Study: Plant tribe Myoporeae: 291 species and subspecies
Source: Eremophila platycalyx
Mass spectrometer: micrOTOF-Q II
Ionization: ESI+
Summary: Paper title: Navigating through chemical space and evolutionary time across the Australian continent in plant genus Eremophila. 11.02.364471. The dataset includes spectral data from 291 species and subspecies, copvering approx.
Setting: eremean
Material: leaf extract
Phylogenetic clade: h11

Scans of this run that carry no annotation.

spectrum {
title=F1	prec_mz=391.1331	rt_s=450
mz  norm. int.
81.0711  4
133.0647  5
145.0281  10
149.0601  9
151.0737  7
161.0580  8
177.0539  100
178.0586  26
179.0732  10
195.0661  17
}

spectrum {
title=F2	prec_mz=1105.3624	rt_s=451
mz  norm. int.
177.0546  29
179.0697  15
195.0655  49
197.0800  30
341.1218  15
373.1301  19
389.1230  13
391.1395  100
392.1450  16
553.1934  22
}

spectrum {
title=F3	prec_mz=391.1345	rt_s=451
mz  norm. int.
145.0274  10
149.0583  11
151.0801  6
161.0603  6
177.0548  100
178.0594  20
179.0659  10
195.0639  16
}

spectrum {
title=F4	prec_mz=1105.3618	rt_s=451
mz  norm. int.
177.0541  26
179.0699  11
195.0657  43
197.0807  29
341.1272  11
373.1299  23
389.1222  13
391.1402  100
392.1420  14
553.1894  24
}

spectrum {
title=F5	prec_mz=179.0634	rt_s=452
mz  norm. int.
77.0385  26
78.0448  20
79.0531  38
89.0388  100
90.0422  34
105.0728  39
117.0325  96
134.0357  20
149.0585  22
161.0610  29
}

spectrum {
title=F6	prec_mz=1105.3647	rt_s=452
mz  norm. int.
177.0565  27
179.0712  11
195.0658  53
197.0822  30
341.1236  13
373.1279  27
389.1242  13
391.1387  100
392.1443  24
553.1895  23
}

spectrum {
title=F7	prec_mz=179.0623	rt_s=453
mz  norm. int.
77.0401  19
79.0532  19
89.0383  100
90.0417  20
103.0539  23
105.0700  46
106.0398  16
117.0328  41
133.0667  17
161.0661  17
}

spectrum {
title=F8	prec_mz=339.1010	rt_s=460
mz  norm. int.
69.0341  7
97.0254  12
135.0949  4
145.0278  32
146.0443  5
177.0541  100
178.0665  6
195.0579  5
196.0754  5
}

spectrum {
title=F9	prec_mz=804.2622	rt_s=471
mz  norm. int.
163.0455  4
291.0910  36
309.1007  100
310.1008  21
311.1151  7
}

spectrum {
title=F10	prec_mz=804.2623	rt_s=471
mz  norm. int.
163.0416  8
291.0888  47
292.0891  15
309.0978  100
310.0972  23
}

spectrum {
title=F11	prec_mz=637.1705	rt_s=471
mz  norm. int.
145.0467  9
167.0676  7
177.0558  100
178.0589  11
179.0608  9
195.0635  43
335.0946  7
353.1111  10
371.1186  9
425.1210  9
}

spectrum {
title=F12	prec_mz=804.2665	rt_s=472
mz  norm. int.
163.0401  6
291.0862  41
309.0981  100
310.1035  18
}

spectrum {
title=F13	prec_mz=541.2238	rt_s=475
mz  norm. int.
93.0647  9
149.0578  27
155.1081  11
167.1076  26
177.0547  100
178.0638  18
195.0675  24
325.1508  12
343.1567  27
344.1508  12
}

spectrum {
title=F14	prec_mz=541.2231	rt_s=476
mz  norm. int.
93.0737  8
121.0998  11
149.0603  29
167.1058  29
177.0555  100
178.0588  8
195.0651  35
196.0711  7
297.1521  7
343.1541  20
}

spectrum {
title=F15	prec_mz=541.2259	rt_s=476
mz  norm. int.
93.0693  7
121.1018  19
149.0596  32
149.0941  12
167.0678  12
167.1067  25
177.0556  100
178.0577  9
195.0657  45
343.1553  22
}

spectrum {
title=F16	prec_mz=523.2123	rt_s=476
mz  norm. int.
121.0733  9
121.1028  14
149.0619  30
167.0668  11
167.1081  32
177.0540  100
195.0671  43
307.2620  15
339.1031  11
343.1566  19
}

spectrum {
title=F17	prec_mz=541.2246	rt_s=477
mz  norm. int.
121.1014  16
149.0603  24
149.0952  15
167.0734  7
167.1069  24
177.0547  100
178.0578  9
195.0650  40
325.1386  9
343.1563  19
}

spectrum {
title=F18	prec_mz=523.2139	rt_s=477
mz  norm. int.
121.1039  11
149.0608  37
167.0677  12
167.1094  18
177.0536  100
178.0576  10
195.0665  24
339.1116  9
343.1521  13
344.1593  8
}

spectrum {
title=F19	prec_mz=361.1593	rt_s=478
mz  norm. int.
92.0586  8
93.0691  14
105.0694  8
121.0639  32
121.0998  25
149.0613  100
150.0604  15
167.0681  9
177.0551  51
195.0693  8
}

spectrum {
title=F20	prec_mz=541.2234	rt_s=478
mz  norm. int.
93.0703  5
121.1018  15
149.0591  25
149.0939  11
167.0719  9
167.1065  29
177.0548  100
178.0580  12
195.0655  36
343.1550  15
}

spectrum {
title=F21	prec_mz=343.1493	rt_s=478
mz  norm. int.
79.0559  22
81.0695  15
93.0691  30
105.0718  15
107.0839  15
121.1014  31
159.0434  27
175.0385  81
177.0550  100
178.0561  13
}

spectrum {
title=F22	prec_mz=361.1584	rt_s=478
mz  norm. int.
91.0592  7
93.0724  16
121.0641  27
121.1007  26
149.0590  100
150.0997  6
167.0645  11
167.1026  16
177.0538  48
195.0700  14
}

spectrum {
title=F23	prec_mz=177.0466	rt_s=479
mz  norm. int.
77.0382  79
79.0543  24
89.0384  21
91.0548  43
93.0695  32
103.0542  100
105.0692  62
121.0638  35
131.0500  54
159.0464  36
}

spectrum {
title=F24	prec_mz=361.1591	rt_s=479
mz  norm. int.
93.0726  19
121.0658  38
121.1021  32
149.0610  100
150.0612  11
167.1073  23
177.0543  79
183.1156  9
195.0678  10
251.1431  9
}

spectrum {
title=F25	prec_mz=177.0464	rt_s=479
mz  norm. int.
77.0382  100
79.0555  28
89.0385  16
91.0544  35
93.0689  51
103.0554  78
105.0700  49
121.0651  19
131.0511  43
159.0437  33
}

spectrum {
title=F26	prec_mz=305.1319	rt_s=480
mz  norm. int.
83.0468  9
107.0460  10
129.0728  7
131.0500  38
135.0424  9
204.0784  20
205.0863  54
206.0847  7
269.1190  100
270.1198  32
}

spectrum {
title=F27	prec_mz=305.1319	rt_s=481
mz  norm. int.
83.0470  12
101.0642  9
131.0495  65
131.0822  15
135.0499  9
146.0724  9
204.0781  27
205.0866  48
269.1199  100
270.1183  20
}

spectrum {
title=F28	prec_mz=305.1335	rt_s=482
mz  norm. int.
101.0648  16
107.0495  13
131.0484  100
135.0491  12
204.0764  20
205.0830  46
206.0909  11
269.1185  98
270.1208  34
287.1250  13
}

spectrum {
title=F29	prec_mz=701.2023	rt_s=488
mz  norm. int.
149.1000  6
163.0378  100
164.0457  16
177.0547  28
179.0754  8
181.0500  9
181.0761  7
325.0950  18
326.0872  8
328.1332  6
}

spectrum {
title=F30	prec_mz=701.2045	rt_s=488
mz  norm. int.
163.0386  100
164.0458  7
177.0538  12
179.0703  10
181.0522  5
325.0930  14
326.0904  7
339.1031  4
341.1400  5
345.1625  6
}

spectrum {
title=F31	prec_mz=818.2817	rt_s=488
mz  norm. int.
177.0518  13
178.0572  9
237.1125  5
323.1110  100
324.1161  18
325.1214  4
810.2405  5
}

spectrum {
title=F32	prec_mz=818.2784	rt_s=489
mz  norm. int.
177.0580  33
178.0638  7
323.1116  100
324.1169  20
}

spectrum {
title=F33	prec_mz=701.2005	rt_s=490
mz  norm. int.
163.0394  100
164.0463  12
177.0558  41
178.0586  5
179.0694  13
181.0554  9
196.0940  5
219.1125  5
325.0900  30
339.1090  16
}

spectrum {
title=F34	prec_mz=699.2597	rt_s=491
mz  norm. int.
163.0387  77
177.0548  100
178.0552  8
179.0687  9
181.0488  5
195.0657  9
219.1019  18
221.1165  6
325.0921  13
339.1083  27
}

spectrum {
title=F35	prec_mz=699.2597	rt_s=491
mz  norm. int.
163.0385  51
177.0557  100
178.0561  12
179.0689  11
181.0512  12
195.0839  7
219.0977  18
325.0921  13
339.1025  21
341.1839  6
}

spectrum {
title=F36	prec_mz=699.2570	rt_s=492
mz  norm. int.
163.0379  30
177.0554  100
178.0564  23
179.0668  6
195.0603  5
219.1004  17
325.1045  9
339.1064  16
340.1153  12
395.1471  5
}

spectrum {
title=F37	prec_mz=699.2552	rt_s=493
mz  norm. int.
163.0388  34
177.0556  100
178.0546  19
219.1011  19
317.2039  5
321.1014  10
325.1416  7
339.1091  29
340.1132  12
395.1964  5
}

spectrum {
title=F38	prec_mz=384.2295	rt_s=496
mz  norm. int.
127.1119  8
135.0399  10
225.1295  12
255.1125  9
295.1684  15
313.1758  58
314.1779  18
331.1910  100
332.1954  32
349.2038  10
}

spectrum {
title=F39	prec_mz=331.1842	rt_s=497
mz  norm. int.
71.0497  35
83.0823  18
109.1019  32
127.1121  52
131.0490  56
187.0798  15
204.0751  20
205.0833  100
313.1759  53
314.1793  22
}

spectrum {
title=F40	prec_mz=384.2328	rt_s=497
mz  norm. int.
99.0820  5
225.1269  13
243.1030  6
295.1706  17
313.1779  56
314.1818  11
331.1904  100
332.1905  26
349.2040  14
350.2104  5
}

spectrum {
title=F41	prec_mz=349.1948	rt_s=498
mz  norm. int.
71.0493  8
117.0704  6
127.1119  25
203.0724  9
225.1281  21
295.1686  16
313.1799  58
314.1848  10
331.1904  100
332.1930  23
}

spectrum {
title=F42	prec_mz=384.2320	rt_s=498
mz  norm. int.
203.0739  4
225.1255  12
227.1071  8
295.1711  12
313.1790  58
314.1840  12
331.1905  100
332.1944  25
333.1953  5
349.2026  13
}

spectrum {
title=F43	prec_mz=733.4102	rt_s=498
mz  norm. int.
313.1813  12
331.1910  100
332.1938  23
349.2009  21
}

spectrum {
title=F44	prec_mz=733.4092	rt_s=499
mz  norm. int.
313.1791  14
331.1909  100
332.1935  20
349.1998  23
350.2091  5
}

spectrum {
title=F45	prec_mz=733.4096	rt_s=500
mz  norm. int.
313.1797  12
331.1906  100
332.1936  22
349.2007  19
350.2017  6
}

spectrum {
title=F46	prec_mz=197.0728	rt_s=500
mz  norm. int.
77.0384  19
79.0539  29
81.0689  100
89.0404  12
103.0537  16
105.0713  33
117.0357  20
133.0649  28
145.0266  10
149.0583  18
}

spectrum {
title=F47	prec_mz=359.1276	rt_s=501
mz  norm. int.
81.0690  39
105.0690  8
109.0647  34
133.0658  51
151.0760  67
161.0587  78
162.0610  11
179.0706  100
180.0781  13
197.0781  23
}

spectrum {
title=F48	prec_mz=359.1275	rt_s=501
mz  norm. int.
81.0708  33
105.0723  10
109.0658  28
133.0637  65
151.0756  61
152.0795  8
161.0600  89
179.0701  100
180.0758  14
197.0805  27
}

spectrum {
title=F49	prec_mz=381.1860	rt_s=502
mz  norm. int.
123.1167  20
149.0604  45
169.1244  14
177.0565  41
178.0580  12
227.1043  12
295.1734  11
313.1825  58
331.1911  100
349.2000  12
}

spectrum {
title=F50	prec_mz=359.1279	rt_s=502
mz  norm. int.
81.0709  26
105.0695  12
109.0658  34
133.0677  33
151.0756  50
161.0608  69
162.0623  14
179.0707  100
180.0748  19
197.0807  22
}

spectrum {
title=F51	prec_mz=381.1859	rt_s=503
mz  norm. int.
121.0654  24
123.1172  42
149.0598  60
159.0454  13
169.1218  23
177.0537  100
178.0587  12
225.1259  16
313.1787  47
331.1886  71
}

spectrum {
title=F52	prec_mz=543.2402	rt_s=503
mz  norm. int.
123.1173  13
149.0602  17
169.1226  54
177.0547  100
178.0582  10
195.0661  16
327.1585  18
345.1709  65
346.1739  16
363.1812  13
}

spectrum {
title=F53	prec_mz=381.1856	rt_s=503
mz  norm. int.
95.0850  13
121.0655  24
123.1167  21
149.0599  69
151.1129  12
159.0444  16
169.1249  33
177.0540  100
313.1812  33
331.1908  59
}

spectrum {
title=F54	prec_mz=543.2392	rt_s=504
mz  norm. int.
123.1157  13
149.0592  14
169.1223  52
177.0545  100
178.0584  13
195.0653  25
327.1615  14
345.1700  64
346.1731  17
363.1779  14
}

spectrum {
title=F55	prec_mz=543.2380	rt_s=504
mz  norm. int.
123.1167  10
149.0600  18
169.1232  52
177.0549  100
178.0586  11
195.0647  19
327.1584  15
345.1705  58
346.1710  16
363.1811  14
}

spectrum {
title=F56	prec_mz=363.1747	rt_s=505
mz  norm. int.
81.0702  16
93.0695  11
95.0892  18
121.0653  20
123.1170  31
149.0590  38
159.0426  15
169.1212  10
177.0539  100
178.0559  12
}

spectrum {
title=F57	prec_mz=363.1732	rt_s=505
mz  norm. int.
81.0673  13
95.0869  19
121.0651  10
123.1193  14
124.1182  8
131.0477  9
149.0615  45
159.0479  25
177.0544  100
178.0573  10
}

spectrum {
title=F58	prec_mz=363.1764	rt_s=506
mz  norm. int.
81.0690  13
93.0696  16
95.0854  15
121.0644  14
123.1212  26
149.0587  51
151.1123  13
159.0425  32
177.0548  100
178.0677  14
}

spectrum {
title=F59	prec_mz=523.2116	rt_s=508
mz  norm. int.
85.0251  7
169.1256  6
177.0531  100
178.0574  16
178.0930  7
185.1208  7
321.0981  10
339.1049  16
340.1031  7
361.0885  5
}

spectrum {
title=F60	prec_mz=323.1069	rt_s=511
mz  norm. int.
137.0616  5
145.0279  25
177.0549  100
178.0576  12
}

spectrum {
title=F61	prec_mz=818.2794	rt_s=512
mz  norm. int.
177.0545  6
247.0858  5
305.1020  41
306.1092  13
323.1113  100
324.1144  25
}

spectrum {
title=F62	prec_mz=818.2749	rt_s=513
mz  norm. int.
177.0524  7
305.1026  38
306.1086  4
323.1125  100
324.1178  19
}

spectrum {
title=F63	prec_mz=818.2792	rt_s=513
mz  norm. int.
177.0551  8
305.1053  31
306.1037  8
323.1133  100
324.1134  28
}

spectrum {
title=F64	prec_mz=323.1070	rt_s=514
mz  norm. int.
145.0287  24
177.0550  100
178.0571  11
}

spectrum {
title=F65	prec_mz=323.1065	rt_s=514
mz  norm. int.
145.0283  26
177.0544  100
178.0572  14
}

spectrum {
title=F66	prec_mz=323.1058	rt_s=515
mz  norm. int.
145.0273  30
177.0544  100
178.0582  10
}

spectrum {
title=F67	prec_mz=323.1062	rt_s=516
mz  norm. int.
117.0341  6
145.0292  25
177.0542  100
178.0588  11
}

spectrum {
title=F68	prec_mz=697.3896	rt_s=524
mz  norm. int.
229.1190  14
239.1865  9
275.1318  11
285.1840  88
286.1858  17
295.1686  15
313.1791  100
314.1822  23
331.1936  22
349.2007  24
}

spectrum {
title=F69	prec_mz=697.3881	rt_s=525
mz  norm. int.
229.1224  18
239.1827  10
275.1344  13
285.1857  100
286.1897  19
295.1701  22
313.1790  98
314.1814  26
331.1918  25
349.2027  16
}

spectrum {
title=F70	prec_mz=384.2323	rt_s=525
mz  norm. int.
95.0866  23
105.0705  30
183.1141  28
229.1234  24
239.1766  35
267.1771  23
285.1869  100
295.1693  20
313.1841  31
314.1812  31
}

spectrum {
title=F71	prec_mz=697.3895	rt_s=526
mz  norm. int.
229.1220  19
267.1721  8
275.1296  9
285.1862  94
286.1911  23
295.1693  21
313.1817  100
314.1843  27
331.1911  27
349.2025  20
}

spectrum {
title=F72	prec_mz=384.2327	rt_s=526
mz  norm. int.
105.0704  23
131.0855  18
183.1158  15
189.0899  20
229.1235  17
239.1768  32
267.1762  26
285.1872  100
286.1869  17
313.1783  42
}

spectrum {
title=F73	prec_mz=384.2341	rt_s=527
mz  norm. int.
105.0707  20
131.0849  16
145.1023  16
239.1837  25
257.1898  20
267.1733  21
285.1827  100
286.1852  22
313.1837  51
314.1881  21
}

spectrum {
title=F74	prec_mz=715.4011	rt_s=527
mz  norm. int.
177.0553  100
178.0526  15
179.0692  13
275.1348  12
285.1835  58
313.1835  48
314.1879  15
331.1910  46
339.1094  20
349.2056  28
}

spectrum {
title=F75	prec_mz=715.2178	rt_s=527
mz  norm. int.
177.0568  100
178.0618  15
179.0737  12
275.1204  9
285.1844  37
313.1779  55
331.1967  16
339.1073  20
339.1478  12
349.2057  19
}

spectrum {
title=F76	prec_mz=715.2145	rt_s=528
mz  norm. int.
163.0371  17
177.0549  100
178.0566  16
275.1300  12
285.1857  51
286.1870  13
313.1807  41
331.1907  29
339.1070  23
349.2007  14
}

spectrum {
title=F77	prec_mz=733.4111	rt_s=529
mz  norm. int.
275.1309  15
285.1869  91
286.1868  15
295.1640  20
313.1803  100
314.1840  25
331.1898  44
332.1969  13
349.2012  42
350.2071  13
}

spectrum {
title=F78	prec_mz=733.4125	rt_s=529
mz  norm. int.
239.1844  11
275.1276  24
285.1869  86
286.1909  11
295.1709  16
313.1818  100
314.1841  24
331.1915  43
349.2012  48
350.2010  12
}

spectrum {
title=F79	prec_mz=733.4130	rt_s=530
mz  norm. int.
229.1210  11
275.1307  22
285.1878  68
286.1903  15
295.1723  16
313.1808  100
314.1852  35
331.1930  48
332.1993  11
349.1968  44
}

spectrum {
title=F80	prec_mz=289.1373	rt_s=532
mz  norm. int.
67.0585  9
85.0639  27
107.0536  9
129.0741  13
131.0490  100
135.0844  8
187.0842  7
204.0774  20
205.0823  16
289.1399  39
}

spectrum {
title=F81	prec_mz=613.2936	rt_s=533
mz  norm. int.
85.0642  8
271.1356  19
289.1427  100
289.3146  4
290.1508  21
307.1773  7
499.0447  5
}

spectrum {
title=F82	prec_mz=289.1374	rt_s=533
mz  norm. int.
67.0547  25
85.0638  55
129.0683  10
131.0488  100
132.0511  19
187.0686  9
188.0754  9
204.0791  31
205.0872  32
271.1287  14
}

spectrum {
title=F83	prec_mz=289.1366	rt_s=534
mz  norm. int.
67.0554  17
85.0645  63
107.0532  9
129.0708  9
131.0498  100
132.0539  14
135.0415  10
204.0776  43
205.0881  33
271.1342  18
}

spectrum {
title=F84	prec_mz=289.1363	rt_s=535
mz  norm. int.
65.0383  5
67.0539  17
85.0645  50
107.0500  6
129.0692  5
131.0503  100
133.0666  8
204.0794  23
205.0869  24
271.1359  12
}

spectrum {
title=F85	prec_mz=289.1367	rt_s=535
mz  norm. int.
67.0540  12
85.0650  44
107.0508  6
131.0484  100
132.0514  10
145.0723  7
158.0776  7
204.0777  33
205.0845  20
271.1359  6
}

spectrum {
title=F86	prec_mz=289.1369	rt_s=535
mz  norm. int.
67.0550  23
85.0641  66
107.0479  11
131.0490  100
132.0512  17
143.0907  9
187.0711  10
204.0792  30
205.0854  33
271.1324  12
}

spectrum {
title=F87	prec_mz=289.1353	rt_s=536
mz  norm. int.
67.0546  27
85.0658  78
107.0487  12
131.0485  100
132.0504  13
176.0906  9
183.1038  7
204.0797  19
205.0852  20
271.1433  12
}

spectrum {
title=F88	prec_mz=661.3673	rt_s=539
mz  norm. int.
229.1226  24
239.1812  16
257.1183  34
275.1260  33
285.1858  84
286.1882  23
295.1726  23
313.1808  100
314.1849  25
331.1914  50
}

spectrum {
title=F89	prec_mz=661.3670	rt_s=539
mz  norm. int.
229.1210  14
239.1808  12
257.1155  23
275.1282  32
285.1867  80
286.1934  14
295.1683  18
313.1799  100
314.1854  23
331.1899  38
}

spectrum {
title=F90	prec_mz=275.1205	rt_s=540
mz  norm. int.
129.0707  41
143.0867  24
155.0835  28
157.1019  20
168.0938  18
183.1170  100
184.1222  16
211.1149  34
229.1192  58
257.1160  18
}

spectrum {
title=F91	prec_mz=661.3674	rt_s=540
mz  norm. int.
229.1233  29
257.1188  27
267.1729  11
275.1292  34
285.1864  72
286.1886  16
295.1764  18
313.1803  100
314.1874  20
331.1903  42
}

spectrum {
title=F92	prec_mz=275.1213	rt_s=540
mz  norm. int.
129.0712  30
143.0890  40
155.0844  15
169.1052  16
183.1165  100
184.1232  22
185.1304  21
211.1111  26
229.1214  51
257.1148  22
}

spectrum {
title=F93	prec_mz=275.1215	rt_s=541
mz  norm. int.
129.0761  30
143.0855  18
155.0849  24
157.1013  18
183.1180  100
184.1222  20
185.1296  21
211.1138  53
229.1187  39
257.1182  20
}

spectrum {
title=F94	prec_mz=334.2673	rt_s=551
mz  norm. int.
93.0738  34
105.0686  55
107.0482  45
121.0967  33
131.0847  38
135.0407  33
157.1058  41
174.1077  36
276.2319  100
281.1301  34
}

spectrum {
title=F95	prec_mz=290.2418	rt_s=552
mz  norm. int.
69.0725  11
91.0489  6
100.0748  18
121.1009  11
122.0990  13
148.1104  14
162.1316  7
173.1509  5
232.2063  100
233.2121  18
}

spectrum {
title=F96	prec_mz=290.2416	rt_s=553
mz  norm. int.
69.0706  11
100.0802  7
119.0828  6
121.1022  6
122.0958  13
148.1084  8
203.1896  6
232.2067  100
233.2092  23
272.2358  6
}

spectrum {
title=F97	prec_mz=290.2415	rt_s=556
mz  norm. int.
69.0697  8
94.0662  7
95.0870  11
100.0742  8
122.0984  11
123.1016  6
135.1110  6
143.0924  7
232.2077  100
233.2116  24
}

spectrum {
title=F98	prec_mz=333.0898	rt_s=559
mz  norm. int.
163.0423  15
182.0233  12
197.0453  100
198.0463  9
}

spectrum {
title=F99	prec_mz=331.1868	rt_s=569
mz  norm. int.
69.0680  45
91.0539  55
95.0914  43
129.0714  53
183.1225  42
185.1339  39
229.1195  69
285.1865  44
315.0482  72
316.0580  100
}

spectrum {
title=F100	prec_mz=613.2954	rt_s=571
mz  norm. int.
197.1308  36
215.1423  63
216.1419  17
243.1383  82
261.1566  15
271.1338  64
272.1379  14
289.1437  100
290.1521  15
307.1479  35
}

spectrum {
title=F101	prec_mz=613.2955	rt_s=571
mz  norm. int.
85.0626  18
197.1335  35
215.1435  64
216.1474  19
243.1377  100
261.1478  31
271.1300  94
272.1345  16
289.1463  87
307.1557  36
}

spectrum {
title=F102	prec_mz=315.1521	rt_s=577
mz  norm. int.
109.1005  12
121.0681  10
131.0489  100
145.0603  10
145.1023  9
203.0650  9
204.0822  25
205.0847  14
231.1048  24
253.2157  12
}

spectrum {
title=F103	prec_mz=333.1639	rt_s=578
mz  norm. int.
85.0265  16
204.0793  18
231.1017  39
270.0476  32
298.0493  25
299.0563  19
315.1581  100
316.0571  16
316.1724  14
331.0855  39
}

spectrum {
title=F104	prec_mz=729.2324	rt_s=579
mz  norm. int.
167.0729  5
177.0550  100
178.0590  20
179.0696  10
195.0620  8
331.1843  4
339.1069  21
}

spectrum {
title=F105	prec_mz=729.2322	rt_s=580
mz  norm. int.
177.0550  100
178.0595  11
179.0747  13
197.0758  4
321.1029  5
331.1960  5
332.2708  4
339.1116  21
340.1039  4
}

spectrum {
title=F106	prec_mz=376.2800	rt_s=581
mz  norm. int.
69.0706  5
98.0587  3
116.0641  3
232.2172  4
275.1702  3
318.2412  10
319.2442  3
343.1664  3
376.2852  100
}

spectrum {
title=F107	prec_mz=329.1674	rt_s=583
mz  norm. int.
81.0762  10
93.0693  11
199.0978  12
215.1008  13
237.1607  9
270.0542  47
298.0486  100
312.1673  11
316.0598  59
329.1687  10
}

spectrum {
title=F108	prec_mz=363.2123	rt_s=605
mz  norm. int.
71.0509  15
127.1131  19
225.1308  14
227.1080  8
295.1742  13
313.1844  37
331.1956  17
345.2055  100
346.2042  30
347.0678  9
}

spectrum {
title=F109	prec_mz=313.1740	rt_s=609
mz  norm. int.
147.0760  21
155.0465  34
157.0972  30
169.0626  24
169.0990  31
183.1171  32
211.1076  25
243.1389  28
257.1180  100
271.1334  22
}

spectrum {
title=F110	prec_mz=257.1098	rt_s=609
mz  norm. int.
128.0641  13
129.0673  12
135.0459  26
141.0714  19
142.0766  67
143.0836  16
154.0765  12
155.0502  100
168.0893  13
169.1013  27
}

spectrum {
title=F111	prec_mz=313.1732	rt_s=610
mz  norm. int.
142.0829  18
155.0516  48
169.0641  26
169.0997  15
170.0747  28
183.1151  28
211.1126  22
257.1189  100
258.1213  29
271.1323  15
}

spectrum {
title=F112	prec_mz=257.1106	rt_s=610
mz  norm. int.
129.0692  15
135.0436  21
141.0683  18
142.0769  58
143.0834  22
154.0777  11
155.0498  100
169.0647  16
169.1009  21
170.0722  18
}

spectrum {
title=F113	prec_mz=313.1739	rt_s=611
mz  norm. int.
142.0770  17
143.0864  14
155.0507  25
157.1025  17
170.0731  20
183.1157  24
211.1125  19
243.1378  14
257.1173  100
258.1189  24
}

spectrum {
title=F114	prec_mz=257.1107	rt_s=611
mz  norm. int.
129.0715  16
135.0442  15
141.0721  15
142.0781  54
143.0824  18
155.0501  100
156.0531  11
169.0997  21
170.0723  16
239.1082  9
}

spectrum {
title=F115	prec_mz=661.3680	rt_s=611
mz  norm. int.
257.1180  49
258.1233  7
313.1807  100
314.1838  22
}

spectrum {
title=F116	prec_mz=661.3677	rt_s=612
mz  norm. int.
257.1179  46
258.1201  8
313.1801  100
314.1834  20
}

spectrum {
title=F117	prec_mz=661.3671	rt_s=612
mz  norm. int.
257.1175  48
258.1212  8
313.1800  100
314.1825  20
}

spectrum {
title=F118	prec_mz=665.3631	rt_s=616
mz  norm. int.
257.1162  11
258.1198  8
299.1629  12
313.1794  25
314.1815  14
315.1921  15
317.1744  100
318.1786  21
335.1860  38
336.1855  12
}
